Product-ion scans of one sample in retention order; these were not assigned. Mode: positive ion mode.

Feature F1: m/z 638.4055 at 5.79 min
638.408(48%)
205.161(3%)
153.075(4%)
152.071(100%)
134.061(77%)

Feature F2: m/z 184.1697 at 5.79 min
184.170(26%)
129.111(4%)
128.108(100%)
104.108(4%)
102.092(44%)
72.045(9%)

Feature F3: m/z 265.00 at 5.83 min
256.004(31%)
241.988(100%)
223.978(45%)

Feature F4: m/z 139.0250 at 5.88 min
139.026(37%)
96.020(19%)
69.009(100%)

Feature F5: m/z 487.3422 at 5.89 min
487.344(100%)
469.332(26%)
451.323(13%)
433.315(4%)
307.228(9%)
249.186(7%)
245.155(6%)
223.170(7%)
205.160(7%)
175.150(6%)

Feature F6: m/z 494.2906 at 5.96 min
494.292(62%)
325.219(5%)
153.075(5%)
152.071(100%)
134.061(86%)

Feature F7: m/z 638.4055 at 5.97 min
638.407(44%)
153.075(3%)
152.071(100%)
134.061(75%)

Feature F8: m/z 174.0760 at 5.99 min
174.077(68%)
156.066(10%)
146.061(9%)
115.040(12%)
114.056(11%)
96.045(7%)
91.040(9%)
85.029(20%)
84.045(100%)
57.035(8%)

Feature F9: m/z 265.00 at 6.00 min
256.004(28%)
241.988(100%)
223.978(41%)
134.061(4%)

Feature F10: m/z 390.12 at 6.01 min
390.120(12%)
372.110(7%)
269.085(7%)
268.082(100%)
240.066(15%)
237.076(6%)
167.034(9%)
149.024(23%)
136.040(47%)
105.034(79%)

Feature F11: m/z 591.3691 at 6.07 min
591.371(100%)
469.333(50%)
451.323(31%)
423.328(19%)
227.144(35%)
223.170(30%)
205.160(33%)
203.144(20%)
187.149(22%)
105.034(27%)

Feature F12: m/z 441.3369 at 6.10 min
441.338(100%)
424.329(10%)
423.327(70%)
405.316(11%)
223.170(12%)
205.160(17%)
203.144(24%)
199.149(19%)
187.149(13%)
185.133(11%)

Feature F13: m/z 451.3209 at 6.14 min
451.322(100%)
433.311(19%)
231.139(11%)
227.144(6%)
213.128(9%)
205.159(24%)
187.148(7%)
175.149(5%)
149.133(5%)
147.117(9%)

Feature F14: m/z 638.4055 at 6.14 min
638.407(45%)
153.074(3%)
152.071(100%)
134.061(77%)

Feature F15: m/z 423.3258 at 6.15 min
423.327(100%)
405.317(16%)
205.160(7%)
203.144(6%)
199.149(6%)
187.149(5%)
185.133(4%)
175.149(5%)
173.133(4%)
147.118(5%)

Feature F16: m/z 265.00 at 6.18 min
256.004(33%)
241.988(100%)
223.978(43%)
185.174(7%)
134.061(4%)
132.066(3%)

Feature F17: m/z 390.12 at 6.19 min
390.118(12%)
269.086(8%)
268.082(100%)
240.067(15%)
237.077(7%)
167.035(8%)
149.024(26%)
136.040(48%)
105.034(80%)
71.087(6%)

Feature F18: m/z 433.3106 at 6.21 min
433.312(100%)
415.301(11%)
227.143(5%)
213.128(7%)
205.160(6%)
187.149(7%)
147.118(6%)
133.102(5%)
119.087(4%)
95.086(6%)

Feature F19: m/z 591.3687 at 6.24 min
591.370(100%)
469.333(51%)
451.323(31%)
423.328(18%)
227.144(38%)
223.170(36%)
205.159(35%)
203.144(18%)
187.149(21%)
105.034(24%)

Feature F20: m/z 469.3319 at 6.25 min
469.333(100%)
451.322(19%)
433.312(7%)
423.327(6%)
231.139(14%)
227.144(6%)
223.170(17%)
213.128(8%)
205.159(20%)
187.149(9%)

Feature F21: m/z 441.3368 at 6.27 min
441.338(100%)
424.331(11%)
423.327(64%)
223.170(14%)
205.159(15%)
203.144(22%)
199.149(18%)
187.149(12%)
185.133(9%)
175.149(11%)

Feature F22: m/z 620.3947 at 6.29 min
620.397(44%)
469.335(3%)
451.324(4%)
205.160(5%)
152.071(100%)
134.061(87%)

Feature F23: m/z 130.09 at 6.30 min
130.087(11%)
84.082(20%)
71.087(98%)
57.071(100%)
53.003(4%)

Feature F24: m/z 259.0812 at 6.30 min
259.081(3%)
145.050(6%)
127.040(14%)
109.029(5%)
99.045(4%)
98.033(4%)
97.029(100%)
85.029(7%)
81.034(4%)
69.035(35%)

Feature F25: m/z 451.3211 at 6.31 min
451.323(100%)
433.312(19%)
231.139(11%)
213.128(10%)
205.160(24%)
203.144(5%)
187.149(7%)
175.149(5%)
149.133(5%)
147.117(10%)

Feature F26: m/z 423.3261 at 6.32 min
423.327(100%)
405.317(14%)
205.159(7%)
203.144(6%)
199.149(7%)
187.149(4%)
185.133(5%)
175.149(5%)
173.133(4%)
147.118(4%)

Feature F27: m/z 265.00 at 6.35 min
256.004(31%)
241.988(100%)
223.978(39%)

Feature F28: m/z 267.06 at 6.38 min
249.051(3%)
222.060(5%)
221.057(100%)
212.038(14%)
210.041(38%)
166.051(3%)
134.061(4%)
105.034(4%)
102.129(3%)

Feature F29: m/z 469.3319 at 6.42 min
469.333(100%)
451.322(18%)
433.312(7%)
231.139(14%)
223.170(18%)
213.128(6%)
205.159(16%)
203.144(5%)
187.149(8%)
175.149(5%)

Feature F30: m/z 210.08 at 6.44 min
210.080(100%)
191.034(9%)
163.097(38%)
107.071(6%)
103.076(12%)
103.040(57%)
89.061(24%)
87.045(51%)
77.061(14%)
59.050(13%)

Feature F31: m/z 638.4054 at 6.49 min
638.407(51%)
205.160(3%)
153.075(3%)
152.071(100%)
134.061(78%)

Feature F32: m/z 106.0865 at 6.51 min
106.087(100%)
89.084(16%)
88.077(9%)
58.066(92%)

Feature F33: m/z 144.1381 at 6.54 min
144.139(18%)
121.967(7%)
85.066(4%)
85.029(4%)
83.086(18%)
62.061(100%)
55.055(17%)

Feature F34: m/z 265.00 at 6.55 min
256.004(38%)
241.988(100%)
223.978(44%)

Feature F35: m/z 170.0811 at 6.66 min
170.082(100%)
142.087(29%)
124.076(29%)
96.082(18%)
89.072(27%)
84.045(94%)
72.045(15%)

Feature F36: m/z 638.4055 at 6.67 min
638.408(48%)
152.071(100%)
134.061(79%)

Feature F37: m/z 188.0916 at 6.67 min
188.093(13%)
171.086(5%)
170.082(100%)
143.028(7%)
142.087(9%)
124.076(7%)
96.082(3%)
88.022(12%)
84.045(36%)

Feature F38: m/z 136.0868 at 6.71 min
136.087(46%)
119.061(4%)
109.077(5%)
95.061(100%)
82.053(4%)
69.046(5%)
68.050(4%)

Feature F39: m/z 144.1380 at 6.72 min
144.139(14%)
121.967(12%)
102.092(3%)
85.066(4%)
83.086(19%)
62.061(100%)
55.055(17%)

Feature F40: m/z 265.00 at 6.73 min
256.004(32%)
241.988(100%)
223.978(39%)

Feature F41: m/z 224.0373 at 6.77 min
224.038(100%)
207.069(7%)
192.066(6%)
178.033(33%)
149.023(2%)
120.996(2%)
120.045(42%)
118.087(2%)
105.001(2%)
69.071(17%)

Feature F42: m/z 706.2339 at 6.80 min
671.191(12%)
515.158(28%)
509.143(14%)
497.142(29%)
371.114(64%)
353.103(100%)
335.092(57%)
321.076(54%)
293.081(16%)
279.067(25%)

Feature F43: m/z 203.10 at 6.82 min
146.118(5%)
123.117(4%)
103.095(9%)
102.092(100%)
85.066(4%)
62.061(39%)

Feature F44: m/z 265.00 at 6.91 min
256.004(34%)
241.988(100%)
223.978(44%)

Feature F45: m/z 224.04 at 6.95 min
224.038(100%)
207.069(21%)
178.033(23%)
154.048(3%)
120.996(12%)
120.045(37%)
119.053(4%)
112.037(2%)
70.025(2%)
69.071(43%)

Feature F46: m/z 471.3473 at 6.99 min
471.350(100%)
453.339(27%)
423.321(4%)
384.148(5%)
233.155(6%)
223.170(22%)
215.144(5%)
205.160(22%)
187.149(14%)
175.149(6%)

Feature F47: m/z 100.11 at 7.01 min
100.113(7%)
83.087(10%)
60.046(6%)
59.062(100%)
55.055(7%)

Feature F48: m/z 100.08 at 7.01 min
100.077(73%)
83.086(15%)
60.046(5%)
59.062(100%)
55.055(8%)

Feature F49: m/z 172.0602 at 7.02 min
172.061(67%)
154.050(38%)
128.035(56%)
126.056(100%)
100.040(16%)
89.072(25%)
84.045(10%)
82.066(10%)
82.030(18%)
72.045(16%)

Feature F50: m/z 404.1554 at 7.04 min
369.119(14%)
211.097(73%)
194.090(3%)
193.087(100%)
141.019(9%)
137.060(11%)
91.055(35%)

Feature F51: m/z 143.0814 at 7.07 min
143.082(100%)
125.108(12%)
125.072(65%)
98.061(10%)
95.061(32%)
84.082(3%)
83.086(4%)
81.046(47%)
62.061(9%)
60.045(13%)

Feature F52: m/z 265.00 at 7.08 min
256.004(32%)
241.988(100%)
223.978(44%)

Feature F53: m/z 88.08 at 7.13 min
88.077(100%)
72.046(3%)
70.066(28%)
56.051(4%)

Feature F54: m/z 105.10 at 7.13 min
61.085(9%)
60.082(100%)
58.066(9%)

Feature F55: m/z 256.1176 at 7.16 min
256.118(35%)
238.108(5%)
177.055(4%)
137.060(4%)
90.056(12%)
60.045(100%)

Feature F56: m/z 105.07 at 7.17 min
61.085(8%)
60.082(100%)
58.066(11%)

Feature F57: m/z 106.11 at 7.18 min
106.112(100%)
89.091(10%)
61.085(100%)
60.082(82%)
59.070(11%)
58.066(11%)

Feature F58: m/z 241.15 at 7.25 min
105.111(4%)
104.108(100%)
60.046(25%)

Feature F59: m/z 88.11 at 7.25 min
88.107(100%)
72.082(5%)
72.046(7%)
70.066(58%)
58.066(2%)
56.051(10%)

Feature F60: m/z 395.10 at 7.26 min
395.097(100%)
219.064(15%)
212.834(3%)
205.868(3%)
171.821(2%)
105.889(2%)
79.013(2%)

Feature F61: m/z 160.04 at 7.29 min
160.037(28%)
141.067(4%)
117.051(5%)
116.048(100%)

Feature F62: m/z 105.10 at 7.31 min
61.085(6%)
60.082(100%)
59.074(3%)
58.066(9%)

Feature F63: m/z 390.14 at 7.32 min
345.660(4%)
233.757(4%)
197.082(51%)
179.071(24%)
167.034(35%)
149.024(100%)
113.134(3%)
105.034(15%)
71.087(28%)
57.071(13%)

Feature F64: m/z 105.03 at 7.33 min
61.085(5%)
60.082(100%)
59.074(3%)
58.066(11%)

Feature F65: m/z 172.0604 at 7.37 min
172.061(100%)
154.050(38%)
128.035(53%)
126.056(97%)
100.040(15%)
89.072(24%)
84.045(11%)
82.066(14%)
82.030(16%)
72.045(17%)

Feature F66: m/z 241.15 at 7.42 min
224.090(13%)
153.053(13%)
112.037(13%)
104.108(100%)
60.046(9%)

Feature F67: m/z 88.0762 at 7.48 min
88.077(100%)
72.082(13%)
72.045(5%)
70.066(29%)

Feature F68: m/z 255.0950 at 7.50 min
255.096(100%)
238.847(3%)
232.072(5%)
154.049(17%)
142.048(50%)
134.950(3%)
98.985(5%)
85.102(3%)
60.912(2%)
60.046(5%)

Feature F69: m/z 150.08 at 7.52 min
150.078(100%)
122.032(3%)
121.029(13%)
105.034(1%)
96.003(1%)
93.035(1%)
66.043(1%)
65.040(2%)
51.970(1%)

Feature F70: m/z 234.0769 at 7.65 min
234.078(100%)
156.049(5%)
144.993(92%)
122.118(5%)
112.074(20%)
88.022(8%)
62.983(6%)
60.057(4%)
57.070(5%)

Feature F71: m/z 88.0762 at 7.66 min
88.077(100%)
72.082(12%)
72.045(5%)
70.066(28%)

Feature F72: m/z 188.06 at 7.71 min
188.062(100%)
144.139(20%)
105.049(4%)
88.022(89%)
83.086(12%)

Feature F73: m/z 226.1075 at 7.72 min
226.108(23%)
208.098(4%)
107.050(5%)
90.056(10%)
60.046(100%)

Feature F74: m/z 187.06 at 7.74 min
187.058(100%)
144.139(1%)
142.069(1%)
138.055(1%)
130.939(1%)
104.993(2%)
88.022(17%)
83.087(2%)

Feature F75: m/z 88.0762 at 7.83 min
88.077(100%)
72.082(10%)
72.045(5%)
70.066(27%)

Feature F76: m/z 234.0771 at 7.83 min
234.078(100%)
149.042(3%)
144.994(94%)
140.014(3%)
112.074(23%)

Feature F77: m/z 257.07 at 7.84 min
212.824(5%)
183.920(5%)
179.167(5%)
163.130(4%)
123.118(24%)
60.045(4%)
58.066(100%)

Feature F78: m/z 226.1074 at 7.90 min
226.108(22%)
107.050(5%)
90.056(10%)
60.046(100%)

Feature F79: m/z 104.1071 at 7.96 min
104.108(100%)
60.082(15%)
58.066(45%)

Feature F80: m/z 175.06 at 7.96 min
175.058(21%)
157.017(7%)
140.080(4%)
129.105(100%)
128.101(8%)
98.985(8%)

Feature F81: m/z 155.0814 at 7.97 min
155.082(100%)
138.075(4%)
137.071(99%)
95.061(52%)

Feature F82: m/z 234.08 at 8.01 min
234.078(100%)
144.994(73%)
112.074(19%)
88.023(2%)

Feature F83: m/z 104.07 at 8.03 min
104.072(21%)
60.082(34%)
58.066(100%)

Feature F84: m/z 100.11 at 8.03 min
100.113(24%)
83.087(85%)
60.046(3%)
59.062(100%)
56.966(6%)
55.055(32%)

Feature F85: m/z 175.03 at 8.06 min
175.028(87%)
157.017(57%)
156.066(6%)
129.105(100%)
129.022(18%)
128.101(12%)
98.985(16%)

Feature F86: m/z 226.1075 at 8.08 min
226.108(22%)
107.050(5%)
90.056(10%)
60.046(100%)

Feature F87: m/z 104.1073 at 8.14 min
104.108(100%)
60.082(16%)
58.066(13%)

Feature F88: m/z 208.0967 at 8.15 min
208.098(100%)
191.071(7%)
190.087(26%)
161.060(7%)
147.045(40%)
107.050(59%)
74.061(24%)
72.045(26%)
60.045(9%)
56.051(22%)

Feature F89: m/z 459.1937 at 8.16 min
459.196(100%)
400.159(16%)
370.147(5%)
323.144(7%)
293.132(10%)
234.094(23%)
208.097(11%)
190.087(5%)
140.052(7%)
60.046(24%)

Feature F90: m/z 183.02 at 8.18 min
121.006(100%)
85.029(13%)
63.027(33%)

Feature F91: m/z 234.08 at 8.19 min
234.078(100%)
144.994(75%)
112.074(20%)

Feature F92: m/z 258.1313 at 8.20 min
258.132(100%)
171.063(74%)
155.069(31%)
58.066(4%)

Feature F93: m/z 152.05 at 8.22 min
152.048(100%)
134.061(3%)
107.050(2%)
89.115(2%)
59.074(23%)
58.066(17%)

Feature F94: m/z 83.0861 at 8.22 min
83.086(17%)
55.055(100%)
53.003(7%)

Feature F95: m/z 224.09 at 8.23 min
224.092(100%)
206.082(15%)
187.958(2%)
165.055(3%)
161.060(16%)
159.036(1%)
138.055(2%)
130.050(1%)
120.045(1%)
107.050(3%)

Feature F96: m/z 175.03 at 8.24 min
175.028(100%)
158.021(2%)
157.017(71%)
129.105(40%)
129.022(23%)
128.101(2%)
98.985(15%)

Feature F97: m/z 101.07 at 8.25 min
101.072(3%)
84.090(15%)
83.087(100%)
74.097(4%)
59.062(43%)
56.059(5%)
55.055(42%)

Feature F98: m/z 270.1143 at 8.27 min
270.116(62%)
252.104(9%)
212.096(10%)
211.145(3%)
116.052(11%)
104.052(63%)
103.056(9%)
90.056(23%)
86.042(30%)
60.046(100%)

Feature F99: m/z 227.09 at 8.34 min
227.087(13%)
190.087(3%)
167.055(11%)
107.050(4%)
90.056(10%)
61.049(5%)
60.046(100%)

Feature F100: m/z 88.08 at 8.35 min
88.077(100%)
72.082(14%)
72.046(5%)
70.066(27%)

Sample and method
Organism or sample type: Nocardioides_sp
Acquired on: Q Exactive
Preparation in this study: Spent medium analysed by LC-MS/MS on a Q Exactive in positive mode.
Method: Q Exactive, positive mode, LC-MS/MS
Strain: URHA0020
Material: spent medium
Treatment: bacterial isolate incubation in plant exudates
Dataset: Avena isolates exudates uptake
